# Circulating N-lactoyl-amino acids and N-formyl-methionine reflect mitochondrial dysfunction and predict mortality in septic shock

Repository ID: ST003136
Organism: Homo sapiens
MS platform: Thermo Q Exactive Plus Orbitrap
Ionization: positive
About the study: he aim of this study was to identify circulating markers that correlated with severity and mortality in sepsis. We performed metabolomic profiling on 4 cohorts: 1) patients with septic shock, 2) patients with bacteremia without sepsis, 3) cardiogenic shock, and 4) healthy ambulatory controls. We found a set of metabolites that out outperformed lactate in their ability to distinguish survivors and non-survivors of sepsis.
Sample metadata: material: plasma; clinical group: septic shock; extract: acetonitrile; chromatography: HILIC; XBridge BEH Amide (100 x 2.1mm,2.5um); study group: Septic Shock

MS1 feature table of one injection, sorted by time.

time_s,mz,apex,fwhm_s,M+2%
191,98.071,6.0e4,28,-
191,289.041,5.0e4,6,-
192,152.022,6.8e5,9,-
192,245.077,5.5e5,8,-
192,80.948,5.2e5,13,-
192,358.258,4.0e5,12,-
192,193.163,3.2e5,5,-
192,600.346,2.3e5,11,-
192,402.176,2.2e5,17,-
192,82.945,1.9e5,12,-
192,384.224,1.8e5,5,-
192,245.027,1.5e5,4,-
192,96.922,1.3e5,13,-
192,369.154,1.0e5,20,-
192,417.165,9.4e4,18,-
192,478.197,7.6e4,21,-
194,114.058,1.0e6,11,-
194,370.172,8.2e5,8,-
194,475.210,1.9e5,9,-
194,386.152,1.7e5,13,-
194,177.074,1.7e5,5,-
194,498.207,1.6e5,9,-
195,114.051,1.0e6,9,-
195,339.141,7.8e5,11,-
195,371.166,5.1e5,9,-
195,86.071,4.0e5,6,-
195,71.048,1.4e5,7,-
196,100.076,9.6e5,8,-
196,155.093,2.9e5,8,-
196,258.108,2.7e5,11,-
197,385.149,5.5e5,20,-
197,112.050,4.2e5,13,-
197,226.082,3.5e5,13,-
197,300.155,3.4e5,11,-
197,99.043,3.4e5,9,-
197,114.734,2.1e5,11,-
197,358.208,1.8e5,8,-
197,192.110,1.5e5,7,-
197,302.196,1.5e5,11,-
198,279.131,5.9e5,7,-
198,86.071,3.7e5,5,-
198,104.107,9.2e4,14,-
199,114.079,8.9e5,10,-
199,209.117,7.7e5,14,-
199,191.107,6.0e5,15,-
199,102.103,2.4e5,4,-
199,356.192,1.1e5,9,-
199,79.228,7.7e4,6,-
201,330.227,3.1e5,13,-
201,179.107,1.7e5,11,-
201,72.044,8.5e4,10,-
201,79.449,5.6e4,7,-
202,284.185,8.2e5,10,-
202,124.087,4.0e5,93,-
202,369.154,2.0e5,7,-
202,167.069,1.4e5,5,-
202,425.189,1.2e5,6,-
203,312.130,8.8e5,10,-
203,296.214,3.9e5,6,-
203,142.086,2.4e5,11,-
203,193.122,2.2e5,13,-
203,328.211,1.8e5,10,-
203,591.421,1.8e5,5,-
203,272.185,1.0e5,13,-
203,79.006,9.0e4,6,-
203,96.044,7.9e4,8,-
204,180.088,2.6e5,10,-
204,416.108,1.9e5,9,-
204,114.027,1.6e5,4,-
204,211.071,1.3e5,9,-
204,285.123,7.6e4,11,-
204,167.045,6.4e4,5,-
204,243.128,5.6e4,7,-
204,351.066,5.2e4,6,-
204,528.316,4.8e4,9,-
205,229.082,2.6e5,9,-
205,133.050,1.6e5,9,-
205,97.028,1.0e5,9,-
205,210.134,5.5e4,6,-
205,269.074,5.3e4,10,-
205,102.066,4.5e4,12,-
205,276.198,4.3e4,6,-
205,368.755,4.1e4,6,-
207,160.133,2.0e5,9,-
207,156.077,1.4e5,10,-
207,367.222,5.9e4,9,-
207,152.057,5.1e4,6,-
207,299.237,4.7e4,5,-
208,100.112,1.1e6,5,-
208,181.061,3.3e5,11,-
208,257.149,1.9e5,12,-
208,175.054,1.6e5,10,-
208,585.270,1.4e5,9,-
208,157.061,1.2e5,9,-
208,216.196,1.1e5,5,-
208,122.096,1.1e5,14,-
208,83.085,6.7e4,5,-
208,159.051,6.3e4,7,-
208,164.057,5.9e4,9,-
208,278.069,5.7e4,9,-
208,201.087,4.1e4,6,-
209,139.050,4.6e5,10,-
209,125.164,4.4e5,5,-
209,91.054,2.4e5,6,-
209,179.147,1.6e5,5,-
209,127.098,1.6e5,5,-
209,127.073,1.4e5,9,-
209,122.024,8.5e4,7,-
209,205.034,7.1e4,16,-
209,259.093,6.7e4,9,-
209,143.082,6.1e4,71,-
209,140.034,5.6e4,7,-
209,417.166,4.9e4,12,-
209,113.107,4.3e4,9,-
210,240.071,2.8e5,22,-
210,121.040,2.0e5,18,-
210,120.011,1.4e5,29,-
210,169.053,7.2e4,9,-
210,110.071,6.9e4,22,-
210,206.102,6.8e4,7,-
210,224.128,4.6e4,12,-
212,376.096,1.3e5,9,-
212,142.123,1.1e5,7,-
212,99.044,6.6e4,18,-
212,164.092,5.4e4,14,-
212,361.273,5.0e4,10,-
213,163.042,1.0e6,9,5
213,126.066,7.5e5,6,-
213,603.292,2.8e5,5,-
213,377.145,2.5e5,9,-
213,621.303,1.6e5,6,-
213,132.102,1.3e5,10,-
213,102.128,1.3e5,6,-
213,638.330,6.7e4,5,-
213,149.071,4.3e4,33,-
214,298.115,3.7e5,9,-
214,154.072,2.4e5,10,-
214,240.159,2.4e5,5,-
214,133.032,2.3e5,9,-
214,579.292,1.2e5,6,-
214,285.027,8.8e4,10,-
214,78.784,8.3e4,16,-
214,597.303,7.9e4,6,-
214,207.049,7.9e4,7,-
214,528.262,6.9e4,5,-
214,363.145,5.6e4,5,-
214,182.052,4.6e4,7,-
214,554.556,4.6e4,16,-
215,112.051,3.2e5,9,-
215,158.118,1.4e5,9,-
215,244.093,7.8e4,7,-
215,548.234,7.7e4,6,-
215,112.112,4.2e4,7,-
217,182.067,2.4e5,9,-
217,474.321,2.3e5,7,-
217,192.069,2.1e5,14,-
217,169.134,1.7e5,7,-
217,177.127,1.4e5,6,-
217,303.170,8.5e4,11,-
217,150.058,8.3e4,15,-
217,285.219,8.3e4,5,-
217,375.146,4.8e4,5,-
218,404.191,1.1e6,6,-
218,705.840,9.2e5,9,-
218,91.054,6.7e5,10,-
218,136.076,2.4e5,10,-
218,509.335,1.7e5,5,-
218,337.051,1.0e5,17,-
218,111.044,9.3e4,17,-
218,147.044,8.2e4,6,-
218,129.055,7.9e4,16,-
218,197.129,7.8e4,10,-
218,167.091,7.3e4,7,-
218,589.302,6.8e4,10,-
218,713.092,6.0e4,13,-
218,107.049,4.6e4,12,-
219,342.044,1.1e6,18,-
219,332.243,7.7e5,8,-
219,432.311,6.3e5,5,-
219,287.044,5.1e5,20,-
219,414.300,5.0e5,6,-
219,389.056,4.5e5,18,-
219,518.112,2.7e5,6,-
219,478.197,2.5e5,10,-
219,547.304,2.2e5,5,-
219,219.076,2.2e5,6,-
219,147.065,1.8e5,12,-
219,718.058,1.8e5,18,-
219,402.176,1.5e5,5,-
219,283.007,1.5e5,7,-
219,285.006,1.4e5,7,-
219,458.347,1.3e5,6,-
219,875.071,1.2e5,13,-
219,417.555,8.9e4,10,-
219,352.212,8.8e4,8,-
219,520.109,8.4e4,7,-
219,234.040,7.5e4,17,-
219,83.049,7.3e4,16,-
219,225.123,6.8e4,5,-
219,271.226,5.9e4,15,-
219,449.047,5.9e4,17,-
219,500.053,5.9e4,10,-
219,392.050,5.7e4,12,-
219,199.144,5.4e4,17,-
219,611.053,5.2e4,21,-
219,713.566,5.2e4,16,-
219,365.550,4.7e4,13,-
219,95.024,4.5e4,18,-
219,498.056,4.5e4,14,-
219,123.989,4.4e4,10,-
219,553.558,4.0e4,13,-
220,393.050,1.1e6,18,-
220,100.051,1.0e6,10,-
220,285.047,8.5e5,18,-
220,344.041,2.8e5,20,-
220,317.174,2.4e5,8,-
220,301.139,2.0e5,10,-
220,397.044,1.9e5,18,-
220,417.263,1.8e5,6,-
220,141.999,1.8e5,8,-
220,226.107,1.4e5,7,-
220,445.054,1.3e5,12,-
220,98.060,1.2e5,14,-
220,418.553,1.0e5,13,-
220,88.063,9.3e4,24,-
220,373.273,8.4e4,6,-
220,148.043,8.3e4,8,-
220,630.421,7.2e4,7,-
220,312.547,7.1e4,15,-
220,366.549,6.4e4,12,-
220,313.545,6.1e4,10,-
220,196.067,6.0e4,21,-
220,383.331,5.4e4,8,-
220,346.038,5.0e4,16,-
220,712.567,4.5e4,10,-
220,390.053,4.3e4,12,-
221,266.116,1.0e6,7,-
221,83.060,5.3e5,10,-
221,171.076,5.2e5,6,-
221,219.113,3.2e5,6,-
221,101.071,3.0e5,7,-
221,232.043,1.6e5,20,-
221,319.165,1.5e5,8,-
221,220.097,1.3e5,6,-
221,872.076,1.1e5,17,-
221,113.107,9.6e4,6,-
221,301.060,8.3e4,7,-
221,237.123,6.7e4,5,-
221,194.070,5.5e4,15,-
221,93.065,5.5e4,17,-
221,310.176,5.3e4,16,-
221,870.078,4.9e4,8,-
223,177.043,1.0e6,18,-
223,391.053,1.0e6,18,-
223,497.059,9.3e5,13,-
223,179.040,9.2e5,20,-
223,501.053,9.0e5,13,-
223,442.059,6.8e5,18,-
223,707.076,6.7e5,18,-
223,395.047,5.5e5,18,-
223,503.050,5.2e5,13,-
223,450.047,5.2e5,17,-
223,552.059,5.0e5,17,-
223,283.050,4.9e5,18,-
223,554.056,4.8e5,15,36
223,553.058,4.4e5,15,-
223,127.050,3.7e5,11,-
223,721.055,3.6e5,18,-
223,550.062,3.5e5,12,-
223,495.062,3.5e5,12,-
223,181.038,3.2e5,18,-
223,114.055,3.2e5,15,-
223,79.228,3.1e5,18,-
223,607.058,2.8e5,13,48
223,551.061,2.6e5,18,-
223,79.006,2.5e5,17,-
223,79.450,2.4e5,18,-
223,339.048,2.2e5,16,-
223,658.066,2.2e5,13,-
223,102.055,2.1e5,11,-
223,660.063,2.1e5,17,-
223,605.061,2.0e5,18,-
223,289.041,1.9e5,17,-
223,662.061,1.9e5,7,-
223,167.107,1.7e5,7,-
223,603.063,1.7e5,8,-
223,159.076,1.5e5,11,-
223,419.551,1.5e5,7,-
223,452.045,1.5e5,17,-
223,873.075,1.4e5,12,-
223,447.051,1.4e5,17,-
223,141.066,1.4e5,17,-
223,302.123,1.4e5,7,-
223,505.047,1.4e5,13,-
223,656.069,1.3e5,13,-
223,230.046,1.2e5,21,-
223,158.081,1.2e5,18,-
223,79.672,1.2e5,18,-
223,723.052,9.7e4,15,-
223,128.045,9.4e4,12,-
223,595.349,9.1e4,6,-
223,185.117,8.9e4,6,-
223,195.069,8.6e4,12,-
223,166.086,8.4e4,17,-
223,132.066,8.3e4,17,-
223,180.065,8.3e4,7,-
223,311.548,7.3e4,16,-
223,394.048,6.7e4,10,-
223,145.061,6.6e4,8,-
223,105.034,6.6e4,8,-
223,97.065,6.2e4,17,-
223,71.037,5.9e4,15,-
223,84.081,5.8e4,14,-
223,364.552,5.7e4,16,-
223,378.176,5.5e4,23,-
223,101.035,5.1e4,26,-
223,316.096,4.8e4,8,-
223,327.008,4.8e4,28,-
223,416.557,4.8e4,7,-
223,715.128,4.7e4,13,-
223,819.071,4.6e4,20,-
224,442.153,7.7e5,18,6
224,144.066,5.3e5,16,-
224,456.332,4.9e5,7,-
224,500.285,4.4e5,5,-
224,76.039,3.0e5,10,-
224,160.097,2.5e5,6,-
224,330.227,2.0e5,14,-
224,190.107,1.9e5,6,-
224,468.153,1.8e5,5,-
224,172.097,1.8e5,6,-
224,124.039,1.7e5,18,-
224,370.063,1.5e5,7,-
224,224.091,1.4e5,5,-
224,126.022,1.3e5,6,-
224,146.081,1.3e5,8,-
224,593.333,1.2e5,7,-
224,341.044,1.2e5,18,-
224,217.107,1.2e5,8,-
224,144.982,1.2e5,58,-
224,128.107,1.0e5,12,-
224,138.055,1.0e5,19,-
224,157.061,1.0e5,6,-
224,100.039,9.3e4,17,-
224,175.112,9.1e4,11,-
224,90.055,9.1e4,18,-
224,155.070,8.9e4,32,-
224,118.050,7.2e4,19,-
224,131.082,6.9e4,19,-
224,127.075,6.6e4,16,-
224,153.066,6.6e4,43,-
224,174.076,6.5e4,10,-
224,198.043,6.5e4,8,-
224,337.175,6.4e4,7,-
224,149.096,6.1e4,11,-
224,140.045,5.8e4,12,-
224,173.081,5.8e4,24,-
224,168.033,5.7e4,17,-
224,108.081,5.6e4,10,-
224,203.128,5.2e4,7,-
224,156.102,5.2e4,12,-
224,154.061,5.1e4,24,-
224,154.050,4.9e4,14,-
224,388.074,4.8e4,8,-
224,137.060,4.8e4,16,-
224,221.041,4.7e4,18,-
224,145.032,4.7e4,15,-
224,109.101,4.3e4,19,-
225,170.118,1.0e6,5,-
225,113.060,5.1e5,6,-
225,188.128,4.8e5,5,-
225,258.170,4.4e5,7,-
225,259.050,4.0e5,5,-
225,445.595,4.0e5,8,-
225,204.087,3.0e5,5,-
225,153.041,2.9e5,10,-
225,170.970,2.5e5,10,-
225,182.048,2.4e5,5,-
225,169.061,1.9e5,13,-
225,186.076,1.5e5,6,-
225,255.098,1.2e5,4,-
225,204.123,1.1e5,6,-
225,236.095,1.0e5,4,-
225,183.069,9.5e4,7,-
225,153.091,9.5e4,7,-
225,303.134,8.5e4,10,-
225,126.055,7.1e4,18,-
225,149.081,6.9e4,7,-
225,649.323,6.3e4,8,-
225,185.081,5.0e4,18,-
225,131.070,4.6e4,16,-
225,81.070,4.3e4,17,-
225,81.034,4.1e4,16,-
226,271.092,9.4e5,8,-
226,268.075,5.4e5,10,-
226,323.171,4.1e5,16,-
226,175.071,3.2e5,8,-
226,301.118,1.8e5,15,-
226,229.155,1.0e5,5,-
226,544.311,9.3e4,5,-
